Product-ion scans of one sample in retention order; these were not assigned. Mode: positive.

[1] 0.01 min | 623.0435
```text
540.006=100.0
477.990=32.7
558.016=29.4
455.988=17.5
393.969=15.5
475.993=14.1
415.971=9.6
413.977=9.5
541.008=8.8
331.954=6.4
457.988=5.6
353.956=4.8
351.960=4.8
559.023=4.7
289.942=4.5
478.990=4.3
```

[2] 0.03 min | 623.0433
```text
540.006=100.0
477.990=32.5
558.017=32.5
455.985=20.6
475.994=18.4
393.972=14.4
541.009=12.0
415.972=11.0
413.976=8.5
331.953=8.4
351.961=5.6
353.954=5.3
457.984=4.8
```

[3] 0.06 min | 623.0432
```text
540.006=100.0
477.989=39.4
558.015=33.0
393.969=20.4
475.993=20.2
455.988=18.6
415.971=15.9
413.978=11.5
541.007=11.1
331.952=9.0
457.985=6.7
351.957=5.6
289.940=5.1
559.016=4.5
```

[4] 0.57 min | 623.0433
```text
540.005=100.0
477.989=36.8
558.018=31.9
475.994=18.6
393.970=16.8
455.987=15.9
415.972=12.3
413.975=10.7
331.952=9.3
541.008=8.5
457.984=6.1
351.959=5.6
289.941=5.1
353.955=4.2
```

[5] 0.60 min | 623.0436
```text
540.006=100.0
477.989=35.8
558.017=33.5
475.992=21.4
455.986=18.1
393.970=16.8
413.977=10.7
415.973=9.6
541.010=9.2
331.954=8.0
351.958=6.9
457.984=5.5
478.989=5.1
289.942=4.6
373.964=4.4
353.953=4.3
```

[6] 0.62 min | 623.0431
```text
540.006=100.0
558.017=32.7
477.990=31.4
475.993=20.1
393.970=17.9
415.972=15.0
455.987=13.9
413.979=10.8
541.007=10.3
331.954=9.2
351.960=7.1
457.986=6.8
```

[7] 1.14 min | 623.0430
```text
540.007=100.0
558.016=34.1
477.987=33.8
475.994=21.8
455.986=19.4
393.970=17.6
415.973=15.8
413.978=13.6
541.007=11.5
331.954=7.2
351.958=6.5
457.983=5.5
353.954=4.6
```

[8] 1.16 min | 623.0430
```text
540.006=100.0
477.989=41.1
558.016=33.8
475.994=20.2
455.988=19.3
393.969=18.4
541.010=11.1
415.973=10.7
331.954=8.1
413.979=7.3
559.021=5.3
457.983=4.9
353.954=4.7
```

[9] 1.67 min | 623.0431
```text
540.006=100.0
477.988=35.7
558.018=29.6
475.993=19.4
455.985=18.0
393.968=13.7
541.008=12.0
413.978=9.4
415.972=9.3
331.956=7.7
351.961=6.0
457.984=5.9
353.957=4.2
```

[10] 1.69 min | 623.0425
```text
540.005=100.0
477.990=35.8
558.018=29.2
475.996=21.3
455.987=16.2
393.969=15.1
541.007=13.0
415.971=12.2
413.975=12.1
331.954=8.3
457.983=6.7
351.958=5.7
353.956=5.1
289.944=4.6
478.987=4.4
559.018=4.3
291.939=4.3
```

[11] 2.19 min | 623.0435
```text
540.007=100.0
477.990=31.0
558.016=26.5
455.988=18.6
393.971=17.3
475.994=17.2
413.975=13.1
415.972=12.1
541.008=10.3
331.953=6.5
478.993=5.5
351.959=5.4
353.954=4.9
559.019=4.2
289.940=4.0
269.934=4.0
```

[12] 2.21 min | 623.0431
```text
540.006=100.0
477.988=38.0
558.017=28.5
475.990=19.8
393.970=18.7
455.990=15.6
413.978=15.5
415.973=14.5
541.006=11.5
331.955=8.6
457.985=6.0
351.959=5.4
353.955=5.2
```

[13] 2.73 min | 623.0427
```text
540.006=100.0
477.991=33.5
558.016=28.0
393.969=19.0
475.993=18.0
455.986=13.7
413.976=12.7
415.971=11.4
541.008=11.0
331.952=8.9
457.984=5.8
373.962=5.1
478.992=4.8
289.941=4.0
351.960=3.9
```

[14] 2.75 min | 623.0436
```text
540.006=100.0
477.990=40.3
558.016=29.9
393.970=22.2
475.993=21.1
455.988=16.5
541.013=11.9
413.977=11.8
415.972=11.8
331.954=7.5
289.942=6.6
351.956=5.7
125.992=5.2
457.983=5.1
353.952=4.4
478.995=4.2
311.947=4.1
```

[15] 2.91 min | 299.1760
```text
171.113=100.0
154.095=79.3
110.096=77.2
281.158=62.3
136.083=53.0
101.060=52.2
111.092=50.4
70.064=50.0
153.100=50.0
213.132=48.7
83.060=44.7
110.068=44.7
124.074=43.4
182.088=39.0
164.079=38.2
120.081=36.8
87.050=36.0
198.121=30.3
181.103=29.8
108.080=29.4
179.094=28.1
131.087=26.3
```

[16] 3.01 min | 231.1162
```text
143.072=100.0
158.095=84.2
130.064=55.4
156.078=29.1
168.079=25.1
167.072=22.3
144.075=20.3
154.064=17.2
117.063=11.1
157.086=10.7
169.084=9.9
146.061=8.2
103.053=7.5
118.064=6.7
74.025=6.6
160.098=6.6
142.063=5.7
91.053=5.2
84.958=5.1
159.099=5.0
```

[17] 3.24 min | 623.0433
```text
540.006=100.0
477.988=40.8
558.018=34.4
393.971=25.3
475.996=22.2
415.971=19.5
455.988=18.7
541.010=10.8
413.978=10.0
331.955=9.8
351.961=6.4
353.953=5.4
289.945=5.2
457.981=5.0
```

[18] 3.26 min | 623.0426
```text
540.006=100.0
558.017=36.2
477.988=33.4
475.994=20.5
393.971=16.8
415.974=13.3
455.989=12.2
413.979=11.4
541.009=10.7
331.951=7.5
351.962=7.3
457.983=7.1
```

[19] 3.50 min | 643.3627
```text
602.020=100.0
```

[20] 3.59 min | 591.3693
```text
89.059=100.0
133.085=71.0
177.109=19.1
589.219=5.5
134.087=4.9
380.049=4.7
```

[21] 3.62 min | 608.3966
```text
133.084=100.0
89.058=76.5
177.115=44.1
221.136=15.1
591.353=15.1
264.149=12.6
446.121=12.0
387.084=11.1
388.896=11.1
```

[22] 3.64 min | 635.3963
```text
133.085=100.0
89.059=45.4
177.111=32.8
134.086=10.2
175.096=6.2
618.298=6.1
131.069=6.0
223.149=5.5
497.122=5.2
345.144=5.1
```

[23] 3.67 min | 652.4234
```text
133.084=100.0
89.059=69.2
177.110=47.4
635.377=14.9
221.153=9.0
131.070=7.9
283.170=7.3
134.086=7.2
450.518=6.4
```

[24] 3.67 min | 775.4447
```text
177.111=100.0
471.201=77.0
```

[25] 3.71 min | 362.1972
```text
359.685=100.0
89.059=73.6
144.073=27.4
338.172=27.4
360.181=26.0
164.106=24.5
```

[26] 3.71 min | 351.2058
```text
89.058=100.0
133.085=53.8
177.110=31.2
293.135=22.8
144.075=21.4
347.167=18.2
111.072=17.8
131.066=17.1
174.075=10.3
```

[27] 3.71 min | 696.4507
```text
133.084=100.0
89.059=56.4
177.110=46.7
221.137=15.6
679.408=11.8
353.221=7.5
178.115=5.6
223.150=5.5
201.044=5.4
561.674=5.0
680.421=4.9
622.016=4.9
265.161=4.7
455.042=4.7
```

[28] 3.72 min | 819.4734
```text
644.031=100.0
556.038=66.3
```

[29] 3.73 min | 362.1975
```text
289.997=100.0
360.179=97.2
233.073=81.4
```

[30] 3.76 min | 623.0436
```text
540.005=100.0
558.016=34.4
477.989=34.1
393.971=21.7
455.988=19.5
475.993=16.8
413.979=11.5
415.971=10.0
541.008=9.5
351.957=7.3
331.954=7.3
353.956=6.8
289.945=6.1
373.961=5.7
457.981=5.5
125.990=4.5
478.986=4.4
```

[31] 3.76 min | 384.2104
```text
381.700=100.0
89.058=93.9
177.109=53.0
133.082=31.1
351.120=22.6
365.148=19.8
166.095=18.9
382.194=18.3
233.069=18.0
251.081=18.0
```

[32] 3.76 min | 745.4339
```text
725.446=100.0
134.090=97.2
89.060=94.5
133.085=79.7
742.474=77.0
```

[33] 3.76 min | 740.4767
```text
133.085=100.0
177.112=50.2
89.059=27.6
723.445=16.1
221.141=15.1
87.042=12.1
219.124=8.8
503.301=8.7
134.085=7.7
```

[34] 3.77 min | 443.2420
```text
443.236=100.0
440.729=10.7
440.221=10.2
393.201=5.6
105.032=4.4
441.196=3.9
89.057=3.8
164.069=3.5
163.080=3.4
418.717=3.4
355.017=3.3
```

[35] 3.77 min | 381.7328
```text
177.110=100.0
144.075=82.8
89.058=66.2
139.009=52.9
133.082=52.2
359.183=50.3
295.137=47.1
379.168=45.9
116.069=41.4
352.144=40.1
319.963=39.5
```

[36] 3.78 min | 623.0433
```text
540.006=100.0
477.989=40.1
558.016=33.7
455.986=21.2
415.973=15.8
475.996=15.7
393.971=15.5
413.974=13.6
541.011=12.8
331.952=8.8
457.985=6.6
291.933=5.1
373.962=5.1
```

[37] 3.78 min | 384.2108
```text
133.084=100.0
295.158=79.3
382.189=71.7
89.062=70.8
381.697=68.9
321.115=67.0
```

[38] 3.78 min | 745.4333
```text
622.052=100.0
177.108=88.1
268.166=86.6
```

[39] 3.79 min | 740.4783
```text
133.085=100.0
89.059=89.6
221.138=66.5
177.111=59.8
265.163=35.6
740.477=35.2
737.359=24.3
326.167=23.9
416.753=23.9
```

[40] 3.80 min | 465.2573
```text
462.241=100.0
462.738=99.2
89.059=58.8
440.224=32.4
249.111=28.4
133.085=26.4
295.139=25.6
448.181=25.2
227.052=23.6
```

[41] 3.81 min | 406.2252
```text
89.058=100.0
403.711=93.9
403.209=73.2
404.216=59.5
381.130=54.6
133.084=45.9
166.089=33.9
295.041=32.2
```

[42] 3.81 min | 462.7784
```text
460.228=100.0
177.113=81.5
449.232=54.6
361.176=50.4
253.126=49.6
```

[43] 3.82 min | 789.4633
```text
89.059=100.0
133.088=59.1
177.104=58.3
178.116=53.6
```

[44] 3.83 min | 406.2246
```text
133.084=100.0
403.716=96.4
403.206=67.9
196.088=65.6
177.110=44.7
89.058=44.2
404.209=42.9
221.136=40.2
380.038=40.2
166.089=35.3
144.077=31.7
181.111=26.8
```

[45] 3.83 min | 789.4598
```text
87.043=100.0
320.043=98.3
```

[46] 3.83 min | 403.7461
```text
89.059=100.0
133.083=64.6
177.113=64.1
381.199=41.6
401.222=35.4
139.011=34.8
```

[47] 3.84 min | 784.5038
```text
133.086=100.0
177.110=79.2
365.127=33.5
267.180=28.6
```

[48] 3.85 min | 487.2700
```text
484.253=100.0
484.753=74.6
393.209=27.9
485.261=27.9
362.119=26.9
319.181=23.2
382.116=22.6
412.714=20.4
281.135=20.1
361.197=17.9
```

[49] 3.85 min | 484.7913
```text
393.206=100.0
133.087=90.3
259.118=89.1
379.074=86.6
371.379=81.7
116.076=79.3
295.131=79.3
483.283=76.9
89.060=75.6
450.243=72.0
265.163=69.6
```

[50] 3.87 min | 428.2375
```text
133.085=100.0
425.728=69.1
89.059=57.2
177.109=57.2
196.092=50.0
384.072=38.7
203.075=35.6
403.216=35.6
262.122=35.0
425.225=30.4
390.055=29.4
```

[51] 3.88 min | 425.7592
```text
144.077=100.0
89.064=96.4
133.084=85.2
424.147=85.2
161.104=75.3
233.051=72.9
211.101=71.6
268.087=70.4
```

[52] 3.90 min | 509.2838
```text
506.267=100.0
506.770=63.7
349.182=44.0
507.269=37.8
133.086=27.4
412.158=25.9
507.199=25.9
166.094=25.1
255.081=25.1
267.134=25.1
403.928=24.7
313.103=22.0
```

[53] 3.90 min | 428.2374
```text
89.058=100.0
323.064=55.4
133.083=52.5
425.726=49.7
80.054=46.1
301.132=40.4
```

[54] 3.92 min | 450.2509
```text
89.059=100.0
447.231=98.6
166.089=72.4
140.067=66.9
448.227=57.2
133.081=51.7
263.150=40.7
310.985=40.7
375.156=40.0
```

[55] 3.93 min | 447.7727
```text
289.105=100.0
```

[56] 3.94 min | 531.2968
```text
528.286=100.0
511.197=91.3
244.121=89.0
393.222=72.6
276.896=68.2
```

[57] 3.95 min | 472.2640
```text
469.239=100.0
470.735=71.4
206.119=64.3
90.064=59.2
366.384=58.2
```

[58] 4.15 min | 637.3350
```text
344.172=100.0
343.164=35.4
469.258=17.0
345.175=16.7
512.238=11.5
470.260=7.8
346.180=4.5
468.248=2.8
513.239=2.2
```

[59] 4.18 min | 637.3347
```text
344.173=100.0
343.164=41.3
469.256=20.3
345.176=19.8
470.259=12.5
512.241=9.5
346.179=4.9
468.255=3.2
513.246=2.7
418.939=2.2
```

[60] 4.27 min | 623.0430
```text
540.005=100.0
477.990=33.8
558.016=27.8
475.993=16.4
393.968=15.9
413.974=13.4
415.973=13.1
455.986=11.9
351.958=10.6
541.008=8.3
331.952=7.6
457.983=6.6
478.982=5.1
395.964=4.8
```

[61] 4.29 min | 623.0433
```text
540.005=100.0
477.988=36.7
558.015=30.7
393.970=26.9
475.995=18.9
455.989=18.8
415.974=16.7
413.976=14.5
541.010=9.3
331.952=8.9
351.958=7.4
289.943=5.4
333.948=5.0
311.945=4.8
291.939=4.4
290.927=4.2
125.990=4.1
```

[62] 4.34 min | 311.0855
```text
156.075=100.0
108.043=70.8
92.048=59.6
156.010=26.7
154.059=15.9
173.057=14.3
141.052=11.9
218.021=10.9
127.049=7.4
155.067=6.8
245.104=6.5
65.039=6.4
157.079=6.0
93.054=5.0
126.063=4.1
125.057=3.6
80.048=3.4
124.049=3.4
311.082=3.3
120.055=3.1
109.047=3.0
230.078=2.6
```

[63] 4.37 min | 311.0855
```text
156.075=100.0
108.043=65.3
92.048=62.1
156.010=19.5
154.060=17.1
141.052=12.6
173.057=12.2
93.055=7.7
80.049=6.8
157.078=5.3
125.058=5.2
230.078=4.9
155.066=4.6
218.022=4.4
109.045=3.7
124.049=3.6
127.049=3.3
245.097=3.2
126.066=3.0
84.031=3.0
110.063=2.8
157.014=2.8
```

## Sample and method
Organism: Homo sapiens
Mass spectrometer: maXis
Study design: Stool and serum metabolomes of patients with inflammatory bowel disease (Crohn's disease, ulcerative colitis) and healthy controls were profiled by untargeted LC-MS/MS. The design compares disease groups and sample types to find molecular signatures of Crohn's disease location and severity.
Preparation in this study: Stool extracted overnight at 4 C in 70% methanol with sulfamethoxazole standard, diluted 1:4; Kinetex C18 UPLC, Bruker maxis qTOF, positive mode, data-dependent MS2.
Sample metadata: clinical group: healthy; material: feces
Data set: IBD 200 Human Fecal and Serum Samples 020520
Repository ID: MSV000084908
